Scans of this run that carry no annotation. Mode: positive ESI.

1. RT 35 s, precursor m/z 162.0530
<mz_array>82.1073 113.0336 116.0452 134.0594 144.0399 152.0340 162.0536</mz_array>
<intensity_array>4 8 7 12 7 7 100</intensity_array>

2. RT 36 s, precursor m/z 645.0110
<mz_array>170.9900 202.9525 236.9858 321.0160 332.0453 339.2294 356.9386 363.0049 430.9344 434.9877 437.1328 440.2472 452.0892 470.7912 475.4422 486.4746 510.8573 542.8856 624.0093 642.0103 645.0129</mz_array>
<intensity_array>22 29 37 30 36 43 29 36 21 41 39 30 36 26 34 45 29 29 28 38 100</intensity_array>

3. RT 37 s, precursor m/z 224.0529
<mz_array>97.9692 116.0514 144.0467 162.0537 163.0535 164.0347 188.0821 206.0450</mz_array>
<intensity_array>4 6 5 100 11 11 5 5</intensity_array>

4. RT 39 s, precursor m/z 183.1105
<mz_array>97.9375 97.9683 98.9728 109.0255 110.0798 111.0437 113.9599 115.9558 116.9680 118.9407 131.9737 138.1194 139.1176 139.9914 140.9575 141.8465 141.9583 142.9506 158.1937 158.9725 159.9688 160.9675 177.9794 183.1129</mz_array>
<intensity_array>6 61 6 9 14 6 25 7 4 6 7 6 6 6 10 4 100 4 10 6 57 11 17 44</intensity_array>

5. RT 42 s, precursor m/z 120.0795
<mz_array>78.9824 96.9916 103.0502 120.0786</mz_array>
<intensity_array>4 3 13 100</intensity_array>

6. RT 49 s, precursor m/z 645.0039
<mz_array>333.8847 354.9970 389.2783 396.8242 433.0262 439.2284 458.9455 476.9258 510.1372 527.4298 533.7454 544.1495 565.9452 569.2645 596.6846 609.3699 612.9762 620.9513 622.0131 636.1962 639.8910 643.1786 643.2502 643.4341 645.0112</mz_array>
<intensity_array>37 46 35 28 23 20 30 23 30 44 24 39 34 22 29 29 22 30 25 20 30 29 43 22 100</intensity_array>

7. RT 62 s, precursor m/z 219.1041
<mz_array>116.0354 117.0219 130.0490 164.8598 172.9916 176.9295 178.9273 189.0461 191.9945 194.0668 194.9447 217.1047</mz_array>
<intensity_array>23 14 20 13 29 16 19 22 21 24 25 100</intensity_array>

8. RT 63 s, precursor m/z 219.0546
<mz_array>114.9725 149.0075 168.9170 194.9465 203.0596 217.1008</mz_array>
<intensity_array>21 18 19 14 16 100</intensity_array>

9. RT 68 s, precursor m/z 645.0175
<mz_array>324.8785 333.9390 339.2262 361.1244 389.0326 418.3230 462.9819 468.9151 470.1343 510.8961 528.5351 625.0001 643.2474 645.0103</mz_array>
<intensity_array>100 61 82 48 97 48 64 61 55 64 73 58 67 85</intensity_array>

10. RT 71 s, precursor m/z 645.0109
<mz_array>163.0651 279.0846 379.8541 388.0303 410.0412 440.3406 440.6891 464.7081 466.4722 488.4137 508.0365 517.6132 531.3619 586.2565 594.9225 603.0323 603.9254 623.5258 643.2542 645.0115</mz_array>
<intensity_array>32 18 19 19 20 33 23 20 23 26 18 29 33 26 19 27 38 25 21 100</intensity_array>

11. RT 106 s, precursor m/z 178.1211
<mz_array>97.0985 105.9313 110.0143 112.0736 118.9175 119.0485 120.8468 132.0001 151.0129 155.9765 159.9694 167.0473 178.1211</mz_array>
<intensity_array>2 3 4 3 3 24 3 4 4 4 4 3 100</intensity_array>

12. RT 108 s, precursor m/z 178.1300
<mz_array>91.0544 118.9204 119.0485 121.0287 132.0044 149.0090</mz_array>
<intensity_array>16 13 100 16 16 14</intensity_array>

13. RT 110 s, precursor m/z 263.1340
<mz_array>148.1128 149.0436 154.9361 158.1122 158.8565 177.0551 186.1020 191.0587 207.0533 215.1767 218.1255 227.8806 256.8871 261.1316 263.1347</mz_array>
<intensity_array>9 9 10 8 8 9 19 6 11 11 13 8 6 100 52</intensity_array>

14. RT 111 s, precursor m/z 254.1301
<mz_array>89.0436 89.0583 90.0529 103.0375 121.0818 131.0675 133.0852 151.0927 165.0725 177.1114 195.1261 207.1217 209.0995 239.1479 240.1271</mz_array>
<intensity_array>5 21 5 29 9 6 39 6 4 7 5 21 7 100 5</intensity_array>

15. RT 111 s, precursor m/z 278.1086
<mz_array>105.0644 116.9343 118.9017 119.0885 147.0435 169.0543 183.9053 195.0850 198.1228 200.0544 211.0541 213.8983 221.0770 233.0628 237.1282 237.9456 237.9939 247.1115 251.0757 259.1025 267.7816 275.1110 276.1117</mz_array>
<intensity_array>13 15 10 16 14 25 15 15 19 13 17 22 16 18 15 10 11 13 14 10 12 9 100</intensity_array>

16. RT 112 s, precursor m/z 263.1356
<mz_array>261.1298 263.1344</mz_array>
<intensity_array>100 28</intensity_array>

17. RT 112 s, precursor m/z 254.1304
<mz_array>89.0577 90.0627 103.0397 103.0723 105.1094 119.0688 121.0833 131.0664 133.0845 134.0867 147.0634 151.0952 154.0814 195.1236 207.1206 235.1144 239.1486</mz_array>
<intensity_array>26 4 28 4 5 8 21 18 59 4 11 13 4 5 27 4 100</intensity_array>

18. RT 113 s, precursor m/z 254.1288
<mz_array>87.0410 89.0577 103.0380 121.0835 131.0666 133.0843 207.1224 235.1164 239.1491</mz_array>
<intensity_array>13 40 38 8 7 48 27 7 100</intensity_array>

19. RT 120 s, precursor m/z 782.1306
<mz_array>144.0806 145.0834 146.0886 161.1076 178.8793 195.0827 237.0290 271.9320 285.9925 307.8073 347.1194 397.1801 404.6911 413.9757 436.8838 459.0245 506.0791 513.9324 514.3514 518.0073 553.0392 606.9489 619.7375 622.0378 678.1468 708.4578 721.9134 753.7854</mz_array>
<intensity_array>100 9 9 38 6 6 7 6 12 6 9 7 6 5 7 7 7 9 7 6 6 13 6 22 6 9 5 7</intensity_array>

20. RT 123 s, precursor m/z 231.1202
<mz_array>131.0556 134.9530 143.0358 143.9714 144.9946 161.0127 162.0101 166.9827 184.0929 208.9787 215.9339 231.1204</mz_array>
<intensity_array>14 6 7 6 6 5 6 10 8 6 6 100</intensity_array>

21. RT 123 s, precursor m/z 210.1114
<mz_array>96.0433 114.0943 135.0927 141.0533 184.1241 191.1134 202.9975 204.9723 210.1101</mz_array>
<intensity_array>10 6 15 5 9 9 6 8 100</intensity_array>

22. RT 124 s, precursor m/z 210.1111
<mz_array>96.0466 99.0817 121.0761 141.0558 157.0474 162.0537 163.0561 175.0948 186.9312 186.9693 190.0527 201.0347 205.0164 210.1095</mz_array>
<intensity_array>11 8 10 11 10 6 15 11 6 10 7 7 6 100</intensity_array>

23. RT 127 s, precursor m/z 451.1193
<mz_array>151.0349 163.0599 186.0554 191.0627 195.0539 198.0881 217.0383 230.0383 231.0871 255.1042 263.0767 282.0312 289.0685 320.1470 331.1756 341.1157 350.1285 359.2445 371.0177 387.0415 405.0997 415.1740 433.1735 435.2154 448.2331 449.1058 449.1674 451.1229</mz_array>
<intensity_array>6 8 7 9 8 8 6 7 14 7 7 7 7 14 5 5 7 7 10 8 6 6 6 15 13 10 6 100</intensity_array>

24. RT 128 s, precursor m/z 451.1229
<mz_array>125.0621 133.0446 167.0363 167.0920 171.0147 178.0867 229.0390 254.9953 271.9987 273.0650 276.1271 284.1216 329.1618 331.1720 372.1603 377.1787 378.9821 395.0291 413.0685 417.8193 419.0860 428.1666 431.1104 435.1407 444.9983 448.1992 449.1060 451.1252</mz_array>
<intensity_array>8 9 9 8 9 10 8 7 10 10 12 7 7 9 9 7 9 9 12 9 7 10 7 11 7 9 12 100</intensity_array>

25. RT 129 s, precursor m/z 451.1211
<mz_array>114.9697 142.0548 142.9356 160.0267 166.0952 173.9715 233.0701 243.1204 246.8914 266.1377 284.1090 287.8078 293.0342 330.9890 331.1409 331.1739 332.1671 338.9012 347.1697 353.1522 369.1490 371.1349 393.0089 401.4894 411.1033 412.0879 439.4310 451.1199</mz_array>
<intensity_array>4 6 4 5 4 7 5 5 4 5 4 5 4 4 5 5 3 5 5 4 4 3 8 7 5 4 8 100</intensity_array>

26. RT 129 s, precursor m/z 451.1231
<mz_array>81.0729 126.0539 142.0583 142.9389 154.9350 157.1034 157.9456 187.0276 188.0820 200.1051 244.0574 257.1224 277.0964 291.0156 318.1001 318.1769 331.1667 346.9522 360.9418 383.0069 391.4232 396.0636 430.4263 430.9194 431.1684 449.1241 449.2169 451.1245</mz_array>
<intensity_array>5 3 6 3 5 3 4 5 4 5 5 4 4 5 4 4 4 7 6 5 6 3 5 3 3 5 8 100</intensity_array>

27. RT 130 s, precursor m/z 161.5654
<mz_array>82.0156 91.0545 95.0244 100.0283 100.9912 104.0289 104.9808 113.0353 115.9705 118.9996 120.0030 125.9828 126.0417 139.0028 139.0505 141.0459 144.0847 145.0185 147.0164 148.0599 150.9954 153.9565</mz_array>
<intensity_array>7 5 7 7 17 16 6 17 6 8 5 4 52 6 100 9 4 26 5 8 5 5</intensity_array>

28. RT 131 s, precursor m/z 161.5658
<mz_array>98.9618 100.9901 115.0574 120.0826 122.0407 126.0426 127.0439 133.0131 135.0488 139.0513 140.0514 145.0172 148.0543 149.0129 150.0468 152.0593 157.0131</mz_array>
<intensity_array>7 10 7 8 7 100 10 9 18 75 11 12 42 8 9 11 5</intensity_array>

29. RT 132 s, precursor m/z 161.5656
<mz_array>77.0053 79.0517 100.9898 103.0223 104.0369 113.0368 117.0402 126.0421 134.0376 135.0470 137.0102 139.0495 139.9809 145.0170 148.0559</mz_array>
<intensity_array>18 11 41 24 11 37 17 78 15 16 23 100 11 28 74</intensity_array>

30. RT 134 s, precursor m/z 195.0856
<mz_array>131.0712 135.0376 136.0430 138.0627 161.0888 178.9989 195.0859</mz_array>
<intensity_array>5 4 5 20 4 8 100</intensity_array>

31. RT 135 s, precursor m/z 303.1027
<mz_array>99.9822 109.0721 123.1168 161.1304 175.0175 177.0511 193.0923 194.0600 195.9238 199.0936 207.0052 215.0593 216.1046 217.1136 220.1360 223.0681 234.1104 245.0462 263.0111 269.0571 275.1096 279.0556 283.1801 284.1789 301.1091 303.1024</mz_array>
<intensity_array>4 7 6 4 3 4 5 4 5 4 3 6 5 5 4 3 4 6 5 3 3 5 4 6 4 100</intensity_array>

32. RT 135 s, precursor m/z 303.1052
<mz_array>98.0949 100.9652 123.0762 126.0329 154.0930 164.0796 179.0689 181.0487 195.0961 199.1089 202.1297 206.9189 214.8863 217.0544 220.9909 229.1195 231.0789 239.1187 241.1144 254.0113 254.9584 256.1043 257.0346 261.0719 266.9951 301.1683 303.1047</mz_array>
<intensity_array>8 8 10 8 11 8 6 8 8 13 11 7 7 7 5 5 9 11 6 6 10 6 7 7 10 14 100</intensity_array>

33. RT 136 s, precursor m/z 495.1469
<mz_array>120.0766 125.0232 150.1434 153.0363 155.1029 181.1312 218.0779 223.9108 239.0921 245.1806 261.8661 266.8756 349.1865 373.2023 375.1957 390.1508 394.1885 397.9900 406.1333 413.0992 417.2229 429.2034 437.0983 437.2074 459.9634 470.9268 493.1410 495.1466</mz_array>
<intensity_array>6 8 6 4 4 5 6 5 4 5 6 5 5 7 14 5 4 5 8 4 8 5 4 5 4 5 7 100</intensity_array>

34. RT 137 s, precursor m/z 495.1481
<mz_array>122.0486 141.1809 186.9221 190.9743 233.0965 247.1212 263.0919 297.0427 304.0577 304.9273 327.0475 333.8951 337.0435 345.9205 356.2053 357.2373 375.1987 395.1785 407.0901 411.1827 420.1517 422.9124 426.8850 478.1699 479.8240 484.0443 493.1392 495.1485</mz_array>
<intensity_array>3 3 3 4 6 3 3 4 3 3 3 3 4 3 3 3 19 3 3 3 4 3 3 6 3 4 3 100</intensity_array>

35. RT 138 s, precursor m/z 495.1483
<mz_array>101.0602 113.0596 142.9407 144.9385 195.0598 197.1178 201.0339 215.0499 234.1041 239.0833 243.1189 261.0492 303.1436 327.1432 366.0930 375.1994 376.2083 407.9855 445.0907 450.9948 453.9601 456.0142 475.0329 492.1850 493.2169 493.2377 493.2726 495.1501</mz_array>
<intensity_array>2 3 3 2 2 2 2 4 3 4 2 3 2 4 2 12 3 4 2 2 2 3 2 2 3 2 2 100</intensity_array>

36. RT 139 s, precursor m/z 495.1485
<mz_array>120.9920 159.1052 195.0597 239.0861 241.0253 245.0797 265.1100 285.0869 285.1689 294.9949 306.1050 321.0269 327.1344 332.1887 352.0713 353.9335 363.0179 375.1961 375.2649 376.2018 389.0941 400.1416 411.1985 412.9911 423.0074 492.1670 493.1731 495.1489</mz_array>
<intensity_array>2 2 1 2 1 1 3 2 2 2 2 1 2 2 1 1 1 5 1 2 2 1 1 2 2 2 2 100</intensity_array>

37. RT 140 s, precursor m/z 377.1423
<mz_array>98.9729 111.0459 130.9995 155.0889 187.0553 203.0725 210.0215 212.7554 218.0765 229.0344 239.1564 256.0330 263.1082 269.0410 275.1194 286.1596 293.0178 295.0587 311.0501 318.1045 319.1368 331.1354 334.3595 337.1084 361.1440 375.1815 375.2761 377.1380</mz_array>
<intensity_array>5 7 6 6 6 7 5 5 5 6 5 5 6 5 7 8 5 5 8 5 14 6 7 12 10 5 5 100</intensity_array>

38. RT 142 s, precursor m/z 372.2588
<mz_array>89.0625 103.0327 133.0857 155.0780 163.1439 177.1130 191.0973 193.0652 195.0535 201.1206 239.1464 298.1461 306.0296 306.0658 311.9890 327.0543 327.2020 328.1977 329.2113 337.1452 338.9935 339.1992 340.0021 341.1863 351.1628 353.0056 355.1512 372.2578</mz_array>
<intensity_array>16 7 13 7 6 21 6 8 6 6 6 6 6 6 9 6 67 11 6 9 8 9 7 9 17 8 6 100</intensity_array>

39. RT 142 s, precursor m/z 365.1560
<mz_array>305.1550 363.1610 365.1570</mz_array>
<intensity_array>7 100 22</intensity_array>

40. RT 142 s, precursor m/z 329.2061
<mz_array>89.0583 90.0609 133.0845 134.0881 177.1103 178.1141 221.1372 239.1479 283.1734 327.2000</mz_array>
<intensity_array>100 8 91 9 33 6 7 7 9 86</intensity_array>

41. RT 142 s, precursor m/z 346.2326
<mz_array>89.0583 133.0846 134.0876 177.1103 221.1364 283.1738 327.2009 328.2045 344.2281</mz_array>
<intensity_array>45 41 5 19 5 6 100 29 7</intensity_array>

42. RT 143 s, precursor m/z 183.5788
<mz_array>84.9588 97.9678 100.9895 104.0294 113.9604 115.9793 126.0417 139.0511 141.9577 145.0188 148.0560 159.9689 161.0641 162.0684 163.0275 171.0294 174.0766 181.0368</mz_array>
<intensity_array>8 11 4 6 6 6 21 52 8 19 5 24 100 4 23 7 13 10</intensity_array>

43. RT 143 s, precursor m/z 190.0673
<mz_array>83.0825 105.9613 120.0065 121.9669 126.0427 132.9875 138.0331 139.0511 145.0141 145.1214 146.0564 148.0206 148.0545 148.9354 152.0592 161.0641 162.0635 163.0266 166.9787 168.0555 169.0463 170.1142 172.0646 178.9948 190.0670</mz_array>
<intensity_array>2 3 2 1 2 2 1 13 3 2 2 2 3 1 5 19 1 2 1 3 4 2 2 3 100</intensity_array>

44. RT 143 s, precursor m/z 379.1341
<mz_array>145.0191 162.0879 189.0484 232.9314 265.1140 278.1376 293.0645 299.0775 319.0981 319.1360 320.1503 321.1278 337.0965 341.8655 354.0728 355.9930 377.0789 377.1024 377.1407 379.1321</mz_array>
<intensity_array>3 3 5 3 4 3 3 6 5 22 4 5 4 4 6 4 4 5 81 100</intensity_array>

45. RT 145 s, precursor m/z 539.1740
<mz_array>151.0294 152.0409 183.0185 201.1063 239.0829 260.0480 314.7659 316.9911 319.8530 321.9622 330.0461 343.1170 366.9975 375.2038 407.1007 419.0039 419.2242 420.2316 432.0050 437.2256 439.2322 451.5448 452.8882 520.5737 521.1845 536.9462 537.1516 539.1732</mz_array>
<intensity_array>2 2 2 3 3 2 3 2 2 2 2 2 3 3 2 2 17 3 3 3 2 3 2 2 2 2 2 100</intensity_array>

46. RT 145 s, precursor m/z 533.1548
<mz_array>145.0158 189.0390 233.0664 437.2350 438.2348 453.1934 531.2091 533.1548</mz_array>
<intensity_array>4 5 10 100 15 6 5 38</intensity_array>

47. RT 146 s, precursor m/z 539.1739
<mz_array>89.0611 124.9996 151.0851 177.0506 177.0678 198.8706 204.1690 211.2119 224.0604 237.0681 249.0604 283.1129 299.0734 316.0671 316.0935 327.1331 332.1866 412.9705 419.2219 420.2270 427.2753 439.2349 447.2636 460.2121 472.5404 529.4144 537.1902 539.1741</mz_array>
<intensity_array>3 2 2 2 2 1 2 2 2 2 2 2 2 2 2 2 1 2 15 3 2 5 1 1 3 3 3 100</intensity_array>

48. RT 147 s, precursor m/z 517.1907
<mz_array>195.0611 196.0040 202.0296 277.0985 278.1020 309.0538 389.7061 392.1050 437.0024 437.2351 438.2390 439.0612 440.2459</mz_array>
<intensity_array>5 4 4 5 5 5 5 5 5 100 25 5 11</intensity_array>

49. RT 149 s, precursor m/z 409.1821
<mz_array>407.1883 409.1835</mz_array>
<intensity_array>100 78</intensity_array>

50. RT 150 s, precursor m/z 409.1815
<mz_array>349.1847 407.1885 409.1828</mz_array>
<intensity_array>5 98 100</intensity_array>

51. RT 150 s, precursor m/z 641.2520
<mz_array>89.0584 133.0848 156.0105 177.1106 271.0312 371.2271 372.2301 373.2335</mz_array>
<intensity_array>15 24 12 12 13 100 16 5</intensity_array>

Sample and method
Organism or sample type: Homo sapiens
Instrument: maXis impact HD
Method: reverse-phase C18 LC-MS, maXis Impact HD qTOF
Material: stool (fecal swab)
Extract: 90% ethanol-water
Project: American Gut Phase 1 - Metabolomics
Tags: human, stool, fecal, metabolome
Repository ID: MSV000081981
